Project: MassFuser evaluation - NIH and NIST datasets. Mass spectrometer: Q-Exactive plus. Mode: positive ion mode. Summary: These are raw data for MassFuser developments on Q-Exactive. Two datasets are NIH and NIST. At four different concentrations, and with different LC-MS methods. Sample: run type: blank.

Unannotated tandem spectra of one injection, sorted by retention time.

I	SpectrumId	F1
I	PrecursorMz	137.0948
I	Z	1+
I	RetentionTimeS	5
#Mass;RA
54.0344;27.4
55.0422;56.1
56.0377;1.7
56.0500;1.5
68.0373;2.1
68.0503;1.8
81.0704;1.6
83.0244;2.4
84.0323;7.3
85.0358;6.8
93.0449;53.3
94.0421;15.8
94.0485;100.0
94.0531;29.2
95.0504;10.5
95.0558;83.9
95.0605;12.7
95.0855;1.4
96.0642;3.0
109.0643;2.4
110.0719;1.8
135.0753;82.4
137.0950;46.4

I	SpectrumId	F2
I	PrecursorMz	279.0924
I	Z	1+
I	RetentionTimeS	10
#Mass;RA
58.9492;3.9
96.9280;4.5
130.1612;4.8
149.0238;10.8
181.9601;4.9
219.0577;25.6
279.0933;100.0

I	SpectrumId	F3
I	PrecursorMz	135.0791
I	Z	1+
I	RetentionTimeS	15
#Mass;RA
56.0374;1.4
67.0421;1.2
68.0373;3.2
83.0242;2.3
84.0320;8.9
93.0449;100.0
94.0527;99.0
95.0558;2.3
95.0606;3.2
135.0793;64.6

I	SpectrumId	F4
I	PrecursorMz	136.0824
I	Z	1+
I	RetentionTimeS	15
#Mass;RA
55.0422;1.0
56.0374;1.8
67.0420;1.2
68.0372;2.0
81.0448;1.2
83.0242;2.8
84.0320;11.4
93.0448;100.0
94.0528;83.4
95.0497;1.4
95.0560;8.9
95.0607;3.0
134.0714;62.4
136.0828;9.0

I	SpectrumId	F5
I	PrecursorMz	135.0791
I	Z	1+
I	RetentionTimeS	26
#Mass;RA
56.0374;1.4
67.0421;1.2
68.0373;2.5
83.0241;2.5
84.0320;8.5
93.0448;99.2
94.0527;100.0
95.0557;2.6
95.0605;3.1
135.0793;65.4

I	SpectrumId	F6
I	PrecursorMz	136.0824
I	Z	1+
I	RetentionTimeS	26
#Mass;RA
55.0421;1.3
56.0374;1.8
67.0420;1.1
68.0372;2.3
81.0449;1.0
83.0242;3.0
84.0319;11.3
93.0448;100.0
94.0527;84.5
95.0496;1.3
95.0559;8.6
95.0606;3.0
109.0397;1.0
134.0714;63.2
136.0828;8.9

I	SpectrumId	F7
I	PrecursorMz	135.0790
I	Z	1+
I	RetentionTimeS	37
#Mass;RA
56.0374;1.2
67.0421;1.3
68.0372;3.5
83.0242;2.4
84.0320;7.1
93.0448;95.2
94.0527;100.0
95.0550;2.8
95.0613;2.7
135.0793;66.8

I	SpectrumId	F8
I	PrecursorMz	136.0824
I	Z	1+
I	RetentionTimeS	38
#Mass;RA
55.0422;1.1
56.0374;1.9
67.0420;1.2
68.0372;1.7
81.0449;1.1
83.0241;3.1
84.0320;11.4
93.0448;100.0
94.0527;84.0
95.0496;1.3
95.0559;9.5
95.0606;3.0
109.0399;1.1
134.0714;62.9
136.0826;9.4

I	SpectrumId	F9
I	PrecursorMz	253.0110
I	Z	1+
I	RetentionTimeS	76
#Mass;RA
58.9611;26.0
73.0164;6.5
74.0702;5.5
76.9716;10.4
79.0958;5.3
84.9601;6.4
90.9770;24.9
99.9872;100.0
115.9648;8.2
116.0024;9.5
117.9977;97.2
136.0085;91.3
154.0194;15.8
188.9686;27.4
206.9795;8.8
211.9852;39.5
229.9955;43.2

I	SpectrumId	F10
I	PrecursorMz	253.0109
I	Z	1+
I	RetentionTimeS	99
#Mass;RA
58.9612;42.1
71.0667;6.5
76.9716;9.6
90.9771;25.6
96.0907;5.6
99.9872;89.6
112.0214;6.8
115.9645;15.1
117.9977;97.2
134.0139;6.7
136.0085;100.0
154.0194;35.1
180.9793;6.6
188.9685;25.1
198.1979;7.1
206.9801;15.3
211.9286;8.5
211.9856;67.0
229.9956;54.5
248.0039;6.6

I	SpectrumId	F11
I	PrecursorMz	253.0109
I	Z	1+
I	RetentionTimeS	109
#Mass;RA
57.0703;4.8
57.8905;5.1
58.9610;33.2
72.9403;5.9
76.9711;9.0
90.9767;9.7
99.9871;100.0
104.9593;5.1
115.9641;7.4
117.9978;79.0
136.0083;93.4
154.0191;25.0
188.9686;24.0
206.9792;29.2
211.9842;52.6
228.9159;10.0
229.9958;47.6

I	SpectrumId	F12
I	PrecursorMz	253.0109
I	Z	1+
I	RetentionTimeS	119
#Mass;RA
50.9184;5.4
58.9610;43.9
84.9596;7.0
90.9768;14.8
97.9914;7.2
99.9871;80.3
115.9641;15.6
117.9977;89.4
134.0119;7.1
136.0083;100.0
154.0189;41.5
168.8125;6.8
188.8956;7.0
188.9681;29.5
206.9789;16.0
211.9839;41.0
213.7976;7.4
229.9954;29.1

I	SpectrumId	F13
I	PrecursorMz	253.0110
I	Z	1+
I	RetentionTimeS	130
#Mass;RA
58.9610;26.6
71.9967;5.4
90.9768;14.6
97.9916;8.9
99.9871;88.7
115.9644;13.2
116.0021;8.5
117.9977;79.7
136.0082;100.0
137.0036;8.0
154.0192;27.2
188.9682;25.2
206.9791;32.0
211.9847;44.0
227.8307;7.0
229.9951;57.1

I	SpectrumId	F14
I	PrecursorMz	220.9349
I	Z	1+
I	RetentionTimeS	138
#Mass;RA
65.0299;2.8
84.9598;5.2
90.9767;100.0
174.9846;30.1
179.9900;3.6
189.1364;3.1
198.0019;21.3
208.8761;3.6

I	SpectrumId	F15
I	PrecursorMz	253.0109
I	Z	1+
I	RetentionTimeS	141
#Mass;RA
51.0455;4.8
58.9610;35.8
90.9766;13.1
97.9914;7.2
99.9870;100.0
115.9644;8.2
117.9978;74.1
136.0082;77.4
154.0187;13.6
188.9679;36.7
206.9781;30.5
211.9846;47.8
229.9949;39.5

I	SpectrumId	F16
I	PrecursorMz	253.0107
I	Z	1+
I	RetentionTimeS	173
#Mass;RA
57.0703;5.7
58.9610;36.4
76.9718;8.7
84.9596;6.6
90.9767;8.2
99.9869;88.5
115.9644;14.4
117.9978;79.6
131.1667;6.4
133.0140;8.5
136.0082;100.0
154.0193;16.7
163.1141;7.0
188.9694;11.9
206.9792;28.9
211.9846;50.1
229.9950;36.7

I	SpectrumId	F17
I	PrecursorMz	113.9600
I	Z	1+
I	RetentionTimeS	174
#Mass;RA
55.9349;12.6
62.0244;1.7
69.0702;1.6
70.0657;1.4
71.0295;52.4
71.9297;1.7
72.0810;1.3
72.9375;100.0
79.0545;3.4
80.0346;9.7
90.0010;1.5
90.9478;43.6
91.0011;5.3
91.0575;1.6
96.0809;11.1
97.0652;1.2
99.0064;1.2
100.0060;1.0
100.0241;1.6
108.9584;7.2
113.9637;10.3

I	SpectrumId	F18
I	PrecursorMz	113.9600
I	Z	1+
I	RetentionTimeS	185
#Mass;RA
55.9349;12.0
62.0243;3.4
69.0701;1.6
70.0655;1.5
71.0294;71.5
71.9296;1.1
71.9406;1.5
72.9374;100.0
79.0544;4.7
80.0346;12.6
81.0144;1.1
84.9598;1.4
90.0009;1.9
90.9478;50.4
91.0010;6.5
91.0576;1.8
91.9998;1.1
96.0808;11.6
97.0842;1.2
99.0061;1.8
100.0245;1.8
108.9583;8.9
113.9637;12.7

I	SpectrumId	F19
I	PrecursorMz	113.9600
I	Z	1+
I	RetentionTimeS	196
#Mass;RA
55.9349;11.6
62.0242;3.8
69.0703;4.0
70.0654;3.0
71.0294;64.0
71.9405;1.7
72.0813;1.1
72.9374;100.0
79.0544;4.0
80.0346;11.6
84.9600;1.0
90.0007;3.8
90.9477;42.6
91.0011;5.5
96.0808;13.4
97.0651;1.2
99.0059;1.7
100.0243;2.8
108.9585;7.9
113.9638;13.9

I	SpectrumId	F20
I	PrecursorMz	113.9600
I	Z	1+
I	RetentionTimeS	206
#Mass;RA
55.9349;11.3
58.0656;1.3
62.0242;3.4
69.0702;1.6
70.0654;1.6
71.0294;54.1
71.9296;3.1
71.9406;1.9
72.0813;1.8
72.9374;100.0
79.0544;5.0
80.0346;11.8
90.0007;3.9
90.9478;42.7
91.0010;5.7
91.0573;1.9
96.0809;14.0
97.0649;1.5
99.0060;3.3
100.0243;3.8
108.9585;9.1
113.9638;14.2

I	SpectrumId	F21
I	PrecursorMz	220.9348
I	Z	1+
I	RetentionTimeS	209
#Mass;RA
58.9959;2.3
61.9446;2.6
84.9600;3.5
90.9768;100.0
110.9697;3.0
174.9856;26.1
198.0014;15.3

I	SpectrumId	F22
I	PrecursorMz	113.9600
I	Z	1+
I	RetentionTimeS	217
#Mass;RA
55.9349;11.8
62.0241;3.4
69.0702;1.4
70.0655;1.7
71.0294;71.5
71.9296;1.1
71.9404;1.1
72.0811;2.1
72.9374;100.0
79.0543;4.0
80.0346;15.1
84.9598;1.5
90.0008;5.3
90.0196;1.1
90.9477;46.6
91.0009;9.5
91.0574;3.1
96.0808;14.7
97.0645;1.3
99.0057;2.6
100.0060;1.1
100.0241;1.5
108.9583;8.3
113.9637;15.9

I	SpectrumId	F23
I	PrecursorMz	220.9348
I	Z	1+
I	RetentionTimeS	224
#Mass;RA
50.8963;2.3
64.0792;2.5
90.9767;100.0
149.8261;2.7
161.0609;3.0
163.1465;2.8
174.9847;28.1
198.0009;15.8

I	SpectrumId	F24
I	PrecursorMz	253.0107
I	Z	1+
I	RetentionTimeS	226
#Mass;RA
58.9610;38.1
76.9710;9.4
90.9765;7.0
99.9872;63.5
115.9641;11.1
116.0022;7.9
117.9975;72.7
134.0122;6.9
136.0083;100.0
154.0191;32.1
169.0565;6.7
184.2094;7.6
188.9680;11.2
206.9795;25.9
211.9849;32.0
228.9150;8.0
229.9955;29.8

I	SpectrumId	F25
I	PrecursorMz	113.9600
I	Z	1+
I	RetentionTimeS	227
#Mass;RA
55.0547;1.0
55.9349;14.0
62.0243;2.2
69.0703;4.0
70.0655;2.1
71.0295;79.6
72.0811;1.5
72.9375;100.0
73.9377;1.1
79.0545;4.8
80.0346;14.8
90.0010;1.7
90.9478;45.4
91.0011;7.4
91.0573;1.6
96.0810;11.4
100.0054;1.8
100.0245;1.9
108.9583;9.7
113.9637;13.7

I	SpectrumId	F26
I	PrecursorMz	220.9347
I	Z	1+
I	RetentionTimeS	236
#Mass;RA
84.9440;2.9
90.9767;100.0
161.0592;3.9
174.9853;26.2
198.0014;17.2

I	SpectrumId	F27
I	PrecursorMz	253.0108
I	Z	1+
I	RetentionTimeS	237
#Mass;RA
58.9611;45.8
59.9988;5.5
70.0759;7.2
76.9715;10.1
90.9769;16.1
97.9919;7.5
99.9872;92.1
115.9643;7.0
116.0026;9.6
117.9976;87.2
119.1588;8.2
136.0083;100.0
154.0192;46.4
188.9690;32.6
192.9555;7.7
206.9786;15.4
211.9845;39.8
229.9957;44.5

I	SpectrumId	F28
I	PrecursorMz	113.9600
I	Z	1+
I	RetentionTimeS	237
#Mass;RA
55.9349;12.9
62.0243;5.2
69.0702;2.0
70.0654;1.5
71.0294;82.5
71.9297;1.1
71.9404;1.5
72.0811;2.2
72.9374;100.0
73.9378;1.0
79.0544;4.6
80.0346;15.0
81.9959;1.5
90.0009;4.4
90.9478;42.7
91.0010;11.5
91.0574;1.5
91.9997;1.3
96.0808;12.1
97.0647;1.1
99.0061;4.1
100.0062;1.6
100.0243;1.7
108.9585;6.5
113.9639;14.5

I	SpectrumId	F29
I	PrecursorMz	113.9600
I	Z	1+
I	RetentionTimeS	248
#Mass;RA
55.9349;12.4
62.0242;4.0
69.0702;1.9
70.0656;2.0
71.0295;97.2
71.9406;1.7
72.9375;100.0
79.0544;5.8
80.0347;21.7
90.0006;1.9
90.9478;40.1
91.0010;8.7
91.0574;1.1
96.0810;12.2
99.0061;4.1
100.0062;1.2
100.0245;3.4
108.9582;7.9
113.9638;10.7

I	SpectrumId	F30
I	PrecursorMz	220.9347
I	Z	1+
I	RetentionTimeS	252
#Mass;RA
82.0736;2.5
90.9767;100.0
128.9515;3.2
161.0599;2.9
162.7992;2.6
174.9850;24.0
198.0006;11.4

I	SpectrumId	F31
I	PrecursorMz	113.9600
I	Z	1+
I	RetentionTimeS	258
#Mass;RA
55.9349;11.4
62.0243;5.1
69.0702;4.7
70.0652;1.6
71.0294;98.3
71.9295;1.2
71.9406;1.9
72.0810;2.5
72.9374;100.0
79.0544;4.3
80.0346;20.6
81.0574;1.1
81.9958;1.6
82.0140;1.2
84.9598;1.2
86.0597;1.0
90.0007;6.2
90.9478;46.5
91.0012;10.1
91.0568;1.3
96.0808;14.2
99.0061;4.7
100.0064;1.9
100.0243;1.7
108.9584;9.2
113.9638;13.2

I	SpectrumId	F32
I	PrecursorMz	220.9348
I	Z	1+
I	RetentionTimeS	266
#Mass;RA
90.9767;100.0
161.0597;3.7
174.9849;29.6
182.1322;3.8
198.0019;21.4

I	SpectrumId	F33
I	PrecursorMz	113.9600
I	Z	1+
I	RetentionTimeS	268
#Mass;RA
55.9349;14.5
60.9579;1.2
62.0242;2.2
69.0703;5.1
70.0655;1.3
71.0295;90.0
71.9295;1.7
71.9407;1.7
72.0812;2.0
72.9375;100.0
79.0544;6.1
80.0346;16.0
84.9600;1.3
90.0008;5.0
90.9478;43.0
91.0010;9.4
91.0575;2.1
96.0808;14.1
99.0062;4.5
100.0242;4.0
104.9080;1.1
108.9584;5.8
113.9638;15.0

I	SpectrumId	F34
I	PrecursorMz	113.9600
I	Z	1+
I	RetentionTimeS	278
#Mass;RA
55.9350;13.9
60.9582;1.7
62.0242;2.7
69.0703;2.7
70.0657;1.6
71.0295;94.8
71.9296;4.6
71.9405;1.5
72.0812;2.2
72.9375;100.0
79.0545;5.7
80.0347;24.5
81.0148;1.3
90.0010;7.1
90.9478;56.2
91.0012;11.4
91.0576;2.3
91.9996;2.4
96.0808;18.5
97.0650;1.4
99.0062;2.6
100.0061;1.2
100.0243;4.5
108.9584;9.7
113.9637;16.5

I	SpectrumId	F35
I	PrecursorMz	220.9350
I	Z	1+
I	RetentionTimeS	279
#Mass;RA
55.0780;2.5
63.0228;2.5
64.8909;2.7
90.9768;100.0
138.1638;3.8
174.9853;31.9
178.1240;4.0
198.0010;16.6

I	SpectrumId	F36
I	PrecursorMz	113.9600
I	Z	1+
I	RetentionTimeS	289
#Mass;RA
55.9349;11.5
58.0656;1.0
62.0243;6.0
68.0500;1.1
69.0703;2.0
70.0654;1.4
71.0294;90.7
71.9298;1.9
71.9407;1.2
72.0811;2.0
72.9374;100.0
79.0545;7.0
80.0346;16.4
81.0145;1.1
84.9599;2.1
90.0011;7.2
90.9478;41.2
91.0010;10.2
91.0574;1.7
91.9997;1.5
96.0809;14.9
97.0848;1.6
99.0061;1.7
100.0061;1.9
100.0242;2.2
108.9582;6.6
113.9639;14.5

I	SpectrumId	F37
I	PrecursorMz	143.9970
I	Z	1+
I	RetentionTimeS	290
#Mass;RA
56.9653;5.5
59.0609;1.7
62.9294;2.5
70.0129;6.3
79.0181;32.4
81.0145;1.3
84.9599;100.0
85.0398;5.0
88.0233;17.0
97.0077;4.6
102.9703;20.8
103.9557;1.5
104.0087;1.1
116.0020;1.3
116.9721;3.9
117.9798;1.5
120.0238;8.5
120.9809;7.2
121.9662;19.6
122.0193;56.8
134.0125;2.5
139.0182;1.3
143.9970;1.3

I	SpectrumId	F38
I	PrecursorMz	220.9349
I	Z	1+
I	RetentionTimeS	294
#Mass;RA
90.9768;100.0
140.1367;3.2
142.9336;3.5
174.9850;34.7
198.0016;20.9
205.8732;3.7

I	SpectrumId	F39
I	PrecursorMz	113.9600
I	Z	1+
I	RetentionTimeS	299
#Mass;RA
55.9349;13.1
56.0501;1.0
62.0243;1.9
67.0549;1.0
69.0702;4.3
70.0655;3.9
71.0294;98.2
71.9297;2.4
71.9405;2.0
72.0811;4.8
72.9374;100.0
79.0544;5.6
80.0346;19.5
81.9963;1.1
84.9598;1.1
90.0009;6.8
90.9478;42.1
91.0014;8.2
96.0809;15.6
97.0650;1.3
97.0847;1.4
99.0062;5.6
100.0064;1.1
100.0245;4.9
108.9582;8.0
113.9636;11.5

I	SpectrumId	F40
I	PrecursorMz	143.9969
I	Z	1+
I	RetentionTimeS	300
#Mass;RA
56.9653;7.3
59.0609;1.7
62.9294;2.7
70.0129;9.2
79.0181;49.7
81.0144;2.0
84.9598;100.0
85.0397;4.6
85.9632;1.0
88.0232;23.1
90.0197;1.1
91.0276;1.2
97.0078;4.6
97.0285;1.6
102.9703;20.2
103.9557;1.6
104.0087;1.2
116.0016;1.9
116.9719;4.2
117.9798;1.9
120.0237;9.5
120.9809;8.6
121.9662;22.0
122.0193;56.2
134.0127;2.4
143.9969;1.9
